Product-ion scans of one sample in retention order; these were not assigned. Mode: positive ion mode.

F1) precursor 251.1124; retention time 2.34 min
(105.031 44) (123.114 54) (143.107 51) (150.133 54) (167.976 49) (169.045 51)
(177.086 73) (184.057 46) (193.121 56) (195.076 63) (201.050 46) (203.061 51)
(209.070 56) (209.956 49) (215.126 49) (216.102 56) (217.138 51) (231.056 37)
(233.079 49) (233.112 100) (249.108 68) (249.143 66)

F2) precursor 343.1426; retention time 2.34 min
(91.053 4) (105.032 52) (106.036 6) (125.057 6) (140.053 6) (155.055 4)
(156.892 5) (159.086 4) (161.988 6) (163.007 6) (163.074 100) (164.075 12)
(165.052 6) (169.081 5) (181.048 13) (195.087 4) (195.107 6) (199.045 6)
(213.125 4) (254.135 5) (277.139 5) (287.076 4) (302.999 5) (309.107 5)
(322.111 5) (328.202 6) (341.212 4) (341.273 5)

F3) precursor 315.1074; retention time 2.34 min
(74.958 8) (91.051 6) (105.031 28) (106.033 15) (107.045 5) (123.040 7)
(125.054 7) (144.963 6) (149.059 94) (150.062 11) (151.002 7) (151.068 11)
(156.064 5) (166.108 6) (174.097 7) (177.090 100) (177.124 7) (178.093 10)
(182.080 7) (183.171 6) (205.053 6) (207.142 6) (212.050 6) (223.090 9)
(248.095 7) (266.023 5) (275.038 6) (313.203 11)

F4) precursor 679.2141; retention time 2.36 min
(105.033 8) (120.065 8) (126.101 6) (163.073 6) (164.078 14) (177.088 5)
(209.084 6) (225.087 6) (256.059 6) (261.052 6) (298.994 6) (299.060 5)
(332.142 5) (337.102 60) (338.109 13) (339.110 6) (342.123 5) (356.090 6)
(365.134 100) (366.139 28) (367.142 6) (380.087 6) (421.116 7) (422.508 6)
(483.195 5) (507.186 7) (578.741 5) (677.358 6)

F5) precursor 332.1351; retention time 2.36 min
(98.985 5) (102.105 4) (105.033 31) (119.078 5) (147.913 4) (149.058 100)
(150.062 15) (150.977 4) (151.033 4) (151.064 4) (157.109 5) (160.998 4)
(167.068 4) (177.047 4) (179.000 4) (189.165 4) (208.998 4) (209.115 4)
(214.084 5) (219.137 4) (243.045 4) (287.066 4) (288.172 4) (289.964 4)
(297.100 5) (311.113 4) (313.203 4) (328.090 6)

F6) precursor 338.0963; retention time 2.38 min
(91.054 76) (92.998 84) (117.088 88) (120.065 80) (146.073 84) (155.052 76)
(161.028 88) (165.087 92) (172.986 88) (218.020 76) (222.093 96) (226.213 88)
(233.057 76) (254.239 76) (257.240 80) (260.077 84) (267.012 92) (309.883 100)
(315.063 88) (328.169 92)

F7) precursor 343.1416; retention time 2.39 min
(105.032 40) (106.040 4) (127.106 4) (137.027 4) (147.113 7) (149.063 5)
(162.817 4) (163.074 100) (164.076 8) (171.101 4) (173.096 4) (175.113 5)
(181.047 6) (190.041 6) (195.935 4) (206.127 4) (210.068 4) (218.089 8)
(234.069 4) (245.051 4) (249.114 4) (281.101 4) (285.253 4) (291.218 4)
(309.211 5) (325.087 5) (333.180 4) (340.367 4)

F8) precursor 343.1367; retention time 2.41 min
(92.057 4) (95.051 3) (105.032 28) (139.076 4) (149.097 3) (153.056 4)
(163.073 100) (164.079 10) (175.040 3) (181.047 10) (181.161 4) (199.064 4)
(201.036 4) (202.077 4) (207.071 3) (207.105 4) (211.127 4) (218.091 3)
(247.094 4) (257.098 3) (281.078 3) (287.120 4) (305.107 4) (309.105 4)
(309.211 4) (311.228 4) (325.097 7) (335.168 4)

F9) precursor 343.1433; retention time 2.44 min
(105.032 43) (105.067 4) (106.033 4) (109.137 3) (145.044 4) (154.093 4)
(159.034 6) (161.023 3) (162.971 3) (163.073 100) (164.076 12) (177.047 4)
(181.044 5) (193.057 3) (200.059 4) (216.040 3) (227.120 3) (243.088 3)
(277.255 4) (283.149 4) (296.189 3) (299.125 4) (301.139 4) (306.090 4)
(325.084 4) (341.002 4) (341.142 4) (341.225 5)

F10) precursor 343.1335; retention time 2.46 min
(105.032 37) (109.025 4) (116.998 4) (120.080 4) (122.036 5) (149.097 4)
(163.073 100) (164.081 8) (167.083 5) (172.127 5) (178.080 4) (181.051 9)
(182.050 7) (195.079 4) (211.075 4) (215.022 5) (218.111 5) (233.006 4)
(250.997 5) (277.073 5) (286.112 5) (301.157 4) (309.169 8) (313.125 4)
(325.095 4) (326.220 4) (341.076 4) (341.190 7)

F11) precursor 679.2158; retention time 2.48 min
(137.053 6) (151.056 7) (168.991 6) (240.982 6) (245.026 6) (267.052 6)
(295.153 6) (299.184 8) (323.214 6) (336.141 11) (337.103 56) (338.106 10)
(339.113 12) (343.100 6) (355.089 6) (361.018 6) (365.136 100) (365.189 6)
(366.136 45) (367.103 6) (367.137 9) (369.182 6) (387.104 6) (408.085 6)
(515.589 6) (593.305 6) (598.624 6) (628.710 6)

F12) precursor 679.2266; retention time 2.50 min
(105.035 5) (140.043 4) (159.089 5) (163.073 4) (178.099 4) (242.091 4)
(255.013 5) (262.110 5) (297.131 4) (313.108 5) (317.068 4) (337.102 56)
(338.105 12) (346.003 4) (350.038 5) (365.133 100) (366.138 15) (367.136 8)
(381.286 4) (383.163 5) (393.214 5) (422.092 7) (500.208 4) (582.104 5)
(585.659 5) (586.636 4) (610.936 5) (613.149 4)

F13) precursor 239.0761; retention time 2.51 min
(91.051 12) (103.052 25) (105.032 86) (107.082 15) (108.942 14) (117.088 13)
(120.079 100) (121.065 33) (121.086 27) (137.132 13) (138.098 13) (138.132 19)
(143.081 12) (159.077 14) (161.063 16) (163.074 84) (166.086 54) (178.126 13)
(179.103 22) (185.118 13) (189.089 25) (191.104 13) (192.100 56) (206.116 14)
(210.048 17) (219.092 13) (229.945 17) (237.002 13)

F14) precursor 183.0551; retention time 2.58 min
(95.047 21) (97.967 5) (100.931 6) (107.082 10) (111.036 5) (121.094 6)
(122.099 6) (123.043 100) (124.045 20) (136.042 5) (138.036 6) (140.046 50)
(141.953 12) (142.055 6) (149.058 6) (151.027 7) (153.056 13) (154.057 5)
(155.068 69) (156.073 13) (158.117 6) (159.967 16) (163.940 6) (164.985 9)
(170.053 12) (173.080 6) (181.047 42) (181.195 6)

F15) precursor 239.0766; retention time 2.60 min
(95.086 14) (103.053 14) (103.073 12) (105.032 41) (109.099 20) (117.090 12)
(120.079 46) (121.082 23) (125.096 14) (131.074 12) (140.144 12) (163.073 100)
(164.081 18) (165.001 15) (166.086 12) (169.086 14) (175.006 12) (175.108 12)
(175.134 17) (183.195 12) (192.103 85) (194.105 15) (197.089 13) (205.067 16)
(206.005 14) (206.053 12) (233.067 25) (237.112 15)

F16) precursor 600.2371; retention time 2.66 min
(145.064 4) (147.046 4) (156.059 4) (156.997 4) (159.076 5) (162.067 4)
(199.067 5) (203.155 3) (204.078 6) (205.082 7) (217.081 6) (218.089 4)
(235.096 5) (249.110 100) (250.112 16) (251.125 11) (265.105 13) (266.108 5)
(267.121 72) (268.124 11) (269.125 5) (337.107 9) (347.102 4) (365.132 10)
(401.159 15) (403.200 4) (419.168 4) (512.695 3)

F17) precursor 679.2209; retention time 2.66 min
(137.055 5) (163.072 14) (199.063 6) (208.969 6) (217.070 5) (223.024 5)
(233.076 5) (239.008 5) (274.089 6) (277.987 5) (294.986 5) (295.201 6)
(313.079 5) (337.103 62) (338.105 16) (353.184 7) (363.258 6) (365.134 100)
(366.135 24) (388.070 6) (431.125 6) (472.569 6) (493.131 5) (506.157 6)
(545.591 6) (571.204 5) (572.221 6) (636.136 5)

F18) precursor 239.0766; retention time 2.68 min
(103.051 22) (105.031 28) (107.083 15) (116.060 29) (120.078 100) (121.063 20)
(121.083 14) (123.006 14) (127.074 14) (131.047 21) (151.041 23) (152.825 15)
(155.015 14) (157.049 17) (161.094 14) (163.072 63) (166.089 31) (168.983 14)
(181.086 14) (182.109 14) (192.058 14) (192.100 86) (193.106 19) (202.066 18)
(216.029 14) (219.065 14) (219.101 33) (223.096 14)

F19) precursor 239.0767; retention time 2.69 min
(88.009 13) (95.083 11) (103.054 13) (105.032 70) (107.084 12) (109.101 11)
(118.073 13) (120.080 100) (121.061 26) (122.102 13) (124.961 12) (127.115 14)
(129.072 16) (131.040 13) (133.091 12) (137.094 20) (150.099 11) (163.075 64)
(164.146 11) (166.085 24) (167.089 11) (179.106 20) (181.083 13) (192.100 71)
(193.102 17) (201.177 13) (221.051 24) (223.131 13)

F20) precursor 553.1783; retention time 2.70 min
(120.082 9) (129.104 8) (149.061 8) (177.098 9) (181.047 14) (201.084 8)
(214.075 8) (217.111 9) (219.064 9) (222.123 9) (224.980 8) (227.171 9)
(231.050 8) (239.086 14) (257.075 9) (295.218 9) (303.110 8) (306.035 8)
(308.153 10) (323.138 8) (337.102 100) (338.106 22) (405.018 8) (416.275 8)
(439.100 8) (454.201 9) (461.117 10) (510.500 10)

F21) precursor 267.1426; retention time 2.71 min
(93.069 15) (95.084 18) (99.042 16) (100.076 18) (109.099 20) (117.088 18)
(123.117 15) (141.091 15) (169.073 16) (173.088 25) (177.169 15) (185.129 19)
(187.036 18) (187.112 16) (191.101 16) (191.142 16) (197.017 18) (207.062 17)
(207.099 16) (207.137 22) (211.083 22) (229.160 16) (231.140 40) (249.110 62)
(249.153 20) (265.070 16) (265.103 57) (265.135 100)

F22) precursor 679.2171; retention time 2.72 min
(106.037 6) (240.060 7) (295.133 6) (316.126 7) (335.190 6) (337.103 58)
(337.239 6) (338.105 26) (339.108 6) (340.082 7) (353.177 6) (365.135 100)
(366.133 22) (367.136 9) (367.178 7) (379.208 6) (381.158 6) (381.208 6)
(383.112 6) (413.226 6) (416.129 6) (427.065 7) (430.082 6) (441.332 7)
(458.074 6) (503.124 6) (601.995 8) (675.626 8)

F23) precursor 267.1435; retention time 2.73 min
(99.044 17) (103.055 14) (105.033 23) (107.047 13) (109.100 24) (115.054 16)
(118.063 13) (123.079 24) (134.071 15) (145.070 15) (159.059 16) (159.080 13)
(163.070 13) (165.082 13) (167.081 13) (171.049 14) (177.100 13) (188.076 13)
(205.080 24) (213.120 14) (217.085 15) (229.212 24) (232.021 14) (237.100 15)
(243.060 16) (249.110 44) (265.107 61) (265.141 100)

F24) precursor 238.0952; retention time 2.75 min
(91.054 8) (95.083 8) (96.091 7) (103.053 29) (105.030 22) (107.051 7)
(109.102 8) (119.075 8) (120.080 100) (121.083 21) (133.016 9) (152.980 7)
(159.080 8) (163.075 18) (164.076 9) (167.088 8) (169.060 11) (181.070 8)
(184.041 9) (192.100 76) (194.105 8) (197.081 8) (204.029 8) (204.069 10)
(215.051 8) (220.091 7) (221.079 9) (236.127 8)

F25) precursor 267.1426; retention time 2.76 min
(92.063 33) (109.093 41) (118.000 28) (118.043 24) (123.113 45) (129.066 24)
(133.074 26) (138.032 32) (145.066 34) (189.090 46) (193.082 26) (204.052 27)
(205.082 43) (209.114 27) (213.108 28) (216.067 28) (217.120 29) (227.959 32)
(228.124 29) (229.113 27) (231.029 27) (231.137 27) (239.066 32) (247.080 32)
(249.112 73) (249.141 45) (257.091 26) (265.139 100)

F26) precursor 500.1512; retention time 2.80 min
(109.024 7) (110.035 8) (125.056 6) (135.164 7) (140.046 23) (141.113 7)
(145.066 7) (149.054 7) (153.051 11) (155.066 7) (161.013 7) (163.070 7)
(171.059 7) (181.048 100) (182.051 24) (191.139 7) (199.061 19) (200.063 11)
(265.064 7) (287.130 7) (325.091 22) (337.102 46) (337.143 7) (338.106 18)
(343.100 39) (344.105 14) (376.120 7) (492.518 10)

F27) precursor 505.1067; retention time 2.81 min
(110.067 24) (113.095 24) (137.060 23) (147.043 20) (178.160 23) (181.046 22)
(209.187 20) (210.106 28) (211.169 100) (226.177 26) (251.962 23) (261.113 40)
(267.153 54) (268.157 26) (271.154 21) (281.125 25) (282.079 30) (293.138 21)
(317.067 22) (332.201 23) (343.157 26) (371.197 22) (377.096 21) (387.029 21)
(502.125 21) (502.262 22) (503.110 40) (503.144 21)

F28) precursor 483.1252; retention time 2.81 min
(125.061 8) (137.060 13) (138.977 8) (140.047 8) (151.037 20) (153.054 10)
(172.064 8) (181.048 100) (182.052 16) (183.055 9) (185.059 8) (185.113 27)
(186.118 8) (199.057 18) (231.065 10) (236.090 10) (271.148 10) (294.129 8)
(297.113 8) (303.286 8) (309.173 8) (325.093 16) (338.108 8) (340.147 10)
(343.099 16) (368.700 8) (394.133 9) (421.160 14)

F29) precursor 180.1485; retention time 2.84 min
(92.055 7) (97.974 10) (99.054 8) (101.094 27) (107.069 64) (108.071 20)
(109.099 14) (118.037 14) (119.049 18) (121.098 7) (131.022 7) (133.064 17)
(137.051 7) (138.029 10) (144.040 8) (145.016 7) (146.054 7) (147.043 34)
(153.061 7) (157.975 7) (161.059 29) (162.880 7) (163.026 12) (163.130 100)
(164.135 21) (165.047 7) (165.121 7) (171.137 9)

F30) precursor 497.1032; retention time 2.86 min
(123.039 5) (125.021 3) (149.059 7) (163.040 5) (164.138 4) (165.057 3)
(171.063 6) (181.048 100) (182.052 9) (185.114 4) (199.059 4) (261.113 3)
(267.153 3) (288.010 4) (297.151 3) (311.295 3) (316.126 3) (318.073 5)
(325.090 9) (332.143 4) (337.103 44) (338.105 6) (343.102 12) (344.109 6)
(347.106 4) (377.200 4) (446.917 4) (495.270 4)

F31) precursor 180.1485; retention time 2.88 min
(89.058 8) (101.094 18) (105.070 11) (107.068 100) (108.069 10) (109.064 7)
(113.036 7) (121.062 13) (123.040 13) (125.045 6) (128.058 8) (135.081 7)
(136.048 9) (139.052 7) (141.064 6) (141.974 7) (145.121 15) (147.043 31)
(154.077 12) (158.042 7) (161.059 10) (161.091 10) (163.028 16) (163.073 7)
(163.132 90) (164.132 8) (169.091 7) (178.092 13)

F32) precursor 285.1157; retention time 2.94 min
(91.053 35) (97.064 31) (101.057 33) (105.039 39) (109.064 29) (117.088 29)
(121.101 38) (123.042 32) (123.081 39) (145.100 31) (155.154 32) (191.142 32)
(213.096 32) (218.984 33) (229.033 35) (231.174 31) (236.100 31) (239.180 31)
(239.229 32) (243.076 31) (245.073 56) (253.087 42) (261.040 32) (262.040 31)
(269.064 38) (269.152 44) (283.113 78) (283.152 100)

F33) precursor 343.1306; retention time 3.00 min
(99.042 5) (105.032 54) (133.062 6) (137.060 5) (143.076 6) (160.129 6)
(163.073 100) (164.078 15) (173.120 5) (181.047 12) (182.050 9) (200.070 6)
(211.075 11) (221.116 9) (229.138 5) (251.126 5) (254.068 7) (280.206 5)
(293.151 6) (308.125 6) (310.124 6) (311.183 6) (319.060 6) (325.068 5)
(328.151 14) (329.132 6) (341.153 9) (341.192 7)

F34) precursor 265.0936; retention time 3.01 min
(115.052 11) (117.067 21) (123.037 9) (125.130 9) (135.074 10) (145.060 15)
(160.051 14) (173.057 37) (187.073 9) (188.050 10) (190.066 17) (191.106 9)
(203.067 18) (205.083 100) (206.085 17) (207.105 9) (209.114 25) (213.041 10)
(215.077 11) (217.085 25) (220.098 9) (223.097 12) (226.116 10) (229.141 11)
(231.135 19) (245.073 14) (249.148 16) (263.079 15)

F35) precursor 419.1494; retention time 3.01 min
(115.052 27) (117.070 20) (145.062 24) (156.055 20) (167.068 39) (173.060 52)
(184.052 15) (187.074 12) (190.061 55) (195.056 12) (202.062 22) (205.085 100)
(208.051 11) (217.084 56) (219.097 20) (235.095 34) (247.094 28) (251.069 11)
(265.102 39) (282.092 13) (330.107 29) (331.114 13) (332.117 15) (351.119 24)
(371.149 15) (383.146 39) (401.157 23) (402.165 12)

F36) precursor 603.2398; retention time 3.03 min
(146.081 6) (155.055 8) (173.023 7) (181.042 7) (181.107 7) (209.047 33)
(227.057 31) (228.067 12) (245.067 45) (246.072 9) (247.091 10) (261.187 7)
(262.113 11) (263.077 11) (263.148 12) (264.079 8) (288.085 7) (289.132 6)
(293.143 6) (307.150 10) (365.134 29) (415.163 100) (416.167 21) (417.168 11)
(423.138 7) (463.045 6) (504.767 7) (557.587 9)

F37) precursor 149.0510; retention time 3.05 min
(97.991 26) (105.033 100) (106.033 39) (107.041 28) (116.032 25) (121.098 26)
(132.001 25) (145.018 24) (147.116 21)

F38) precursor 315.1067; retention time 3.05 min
(95.049 6) (105.032 41) (105.069 8) (107.048 16) (108.051 10) (111.079 5)
(129.052 6) (131.084 6) (133.061 12) (135.114 5) (149.058 100) (150.060 9)
(160.985 6) (177.090 59) (178.095 10) (179.186 6) (187.033 5) (217.082 6)
(224.081 5) (227.054 6) (229.084 6) (243.234 6) (252.113 6) (263.083 15)
(279.089 6) (279.148 5) (296.089 6) (313.319 6)

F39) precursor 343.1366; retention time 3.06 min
(101.059 5) (105.032 30) (106.035 11) (109.104 6) (111.075 5) (137.062 8)
(138.062 5) (153.093 5) (155.116 6) (163.074 100) (164.078 21) (165.079 6)
(166.088 5) (181.050 13) (206.116 5) (215.029 5) (223.093 5) (257.190 6)
(264.126 5) (267.146 5) (302.684 5) (304.104 5) (307.131 5) (313.106 5)
(325.092 5) (326.252 6) (327.126 5) (341.149 11)

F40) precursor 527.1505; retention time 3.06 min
(108.018 6) (125.057 13) (131.046 6) (137.062 9) (153.053 20) (154.056 6)
(181.049 100) (182.053 11) (185.079 28) (186.084 7) (187.145 7) (190.000 6)
(199.058 17) (211.090 10) (227.048 6) (228.092 7) (265.090 6) (282.093 7)
(325.093 22) (326.091 6) (337.098 7) (343.103 36) (344.105 11) (345.160 8)
(365.131 16) (369.120 6) (411.115 6) (507.177 9)

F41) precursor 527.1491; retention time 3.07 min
(95.057 4) (110.048 5) (113.068 5) (125.057 4) (126.061 5) (149.061 5)
(153.053 18) (181.048 100) (182.051 18) (185.079 28) (186.082 6) (195.118 4)
(199.059 18) (211.176 5) (212.102 4) (215.013 4) (281.742 5) (325.094 10)
(326.089 5) (337.100 4) (338.106 7) (343.101 20) (344.099 13) (344.152 4)
(365.131 15) (387.045 4) (401.158 5) (428.162 6)

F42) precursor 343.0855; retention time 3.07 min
(95.047 5) (97.029 6) (105.032 44) (106.035 8) (118.924 5) (137.059 5)
(147.079 5) (155.102 4) (163.073 100) (164.078 12) (171.098 6) (181.045 14)
(190.167 4) (199.087 5) (203.144 5) (212.076 5) (258.032 5) (258.080 5)
(259.138 4) (261.088 4) (274.096 5) (295.098 5) (303.089 6) (313.104 5)
(313.199 5) (321.087 6) (324.106 5) (325.085 8)

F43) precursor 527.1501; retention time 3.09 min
(123.080 5) (125.058 7) (126.062 5) (132.105 8) (137.060 6) (139.041 6)
(149.057 7) (153.055 7) (154.059 11) (161.092 5) (163.077 5) (179.000 5)
(181.048 100) (182.052 10) (185.080 22) (199.057 9) (275.090 9) (287.123 8)
(325.090 18) (326.092 7) (331.146 6) (336.024 5) (343.102 32) (344.104 7)
(365.136 18) (366.136 7) (383.108 7) (525.268 7)

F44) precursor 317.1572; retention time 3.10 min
(105.032 65) (106.034 12) (106.072 9) (107.046 42) (108.051 9) (123.112 9)
(124.045 9) (125.056 11) (147.080 9) (149.059 81) (149.092 9) (150.062 28)
(155.107 9) (159.077 9) (177.089 100) (178.093 22) (179.061 11) (180.062 10)
(187.106 9) (188.117 9) (189.157 9) (209.075 9) (212.131 9) (228.149 9)
(238.096 11) (246.160 10) (285.198 10) (315.123 9)

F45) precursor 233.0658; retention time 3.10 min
(99.046 23) (101.061 28) (105.031 35) (113.059 26) (120.076 19) (123.039 19)
(131.968 22) (157.085 24) (163.065 19) (163.129 25) (164.057 29) (167.045 26)
(171.135 22) (182.163 21) (187.052 20) (195.068 19) (199.056 20) (200.058 32)
(202.060 20) (205.078 33) (211.058 24) (213.035 23) (215.062 21) (217.107 100)
(219.084 22) (223.090 20) (231.098 19) (231.152 26)

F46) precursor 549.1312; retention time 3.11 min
(131.086 5) (150.982 6) (152.079 6) (153.048 6) (155.104 6) (160.988 6)
(161.978 5) (181.046 5) (229.927 6) (233.078 19) (283.199 7) (323.118 6)
(329.110 7) (337.102 100) (338.106 27) (339.075 6) (339.110 9) (365.120 11)
(365.398 6) (388.674 6) (391.159 5) (410.655 6) (488.515 6) (497.463 6)
(508.972 5) (527.010 6) (527.480 9) (546.990 7)

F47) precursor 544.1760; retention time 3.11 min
(123.046 6) (149.061 8) (154.064 6) (168.056 7) (169.084 6) (171.046 7)
(177.092 6) (177.127 7) (179.000 6) (181.047 45) (182.051 10) (182.106 7)
(185.076 8) (231.083 7) (233.081 16) (239.094 7) (305.155 8) (325.087 9)
(335.175 12) (336.272 7) (337.102 100) (338.103 13) (343.097 17) (345.109 12)
(356.123 8) (365.136 9) (437.136 7) (498.226 7)

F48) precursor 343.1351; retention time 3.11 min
(105.032 35) (116.985 5) (121.056 5) (123.112 5) (133.067 6) (151.002 5)
(161.058 5) (163.073 100) (163.118 5) (164.077 20) (170.049 5) (181.052 7)
(182.050 6) (226.102 6) (230.065 6) (235.044 5) (249.051 6) (253.083 5)
(263.051 5) (267.048 6) (267.162 5) (281.071 5) (283.139 6) (299.035 5)
(301.112 6) (326.094 6) (327.070 9) (341.260 5)

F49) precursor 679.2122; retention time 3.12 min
(123.059 7) (129.099 5) (169.050 5) (176.990 7) (177.053 6) (203.102 6)
(210.152 6) (211.095 6) (247.078 5) (263.974 6) (271.312 6) (337.102 52)
(338.105 22) (339.089 6) (339.114 6) (344.008 5) (351.179 7) (351.214 7)
(365.056 6) (365.135 100) (366.138 11) (393.218 5) (434.185 6) (499.789 8)
(521.061 7) (565.185 5) (619.135 6) (676.706 5)

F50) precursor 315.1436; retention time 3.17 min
(103.055 7) (104.992 8) (105.032 65) (106.035 8) (107.048 23) (107.086 7)
(108.080 8) (109.097 7) (133.061 27) (146.104 7) (149.058 100) (150.062 12)
(163.032 7) (177.089 42) (178.092 15) (179.001 14) (192.103 7) (193.121 8)
(195.046 7) (202.074 7) (230.067 8) (237.087 13) (243.048 8) (279.132 10)
(279.198 7) (296.142 7) (297.139 10) (313.162 10)

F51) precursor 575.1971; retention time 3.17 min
(110.073 3) (133.062 3) (151.065 3) (183.082 3) (185.080 3) (210.074 3)
(221.992 3) (231.098 3) (233.076 13) (234.094 3) (238.031 3) (253.061 3)
(279.151 3) (312.155 3) (331.176 3) (334.102 4) (337.107 6) (338.112 4)
(339.173 3) (365.136 100) (366.097 3) (366.137 27) (367.140 5) (383.050 4)
(434.239 3) (452.144 4) (540.213 3) (542.044 3)

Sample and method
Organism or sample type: Homo sapiens
Mass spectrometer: maXis
Material: skin swab
Title: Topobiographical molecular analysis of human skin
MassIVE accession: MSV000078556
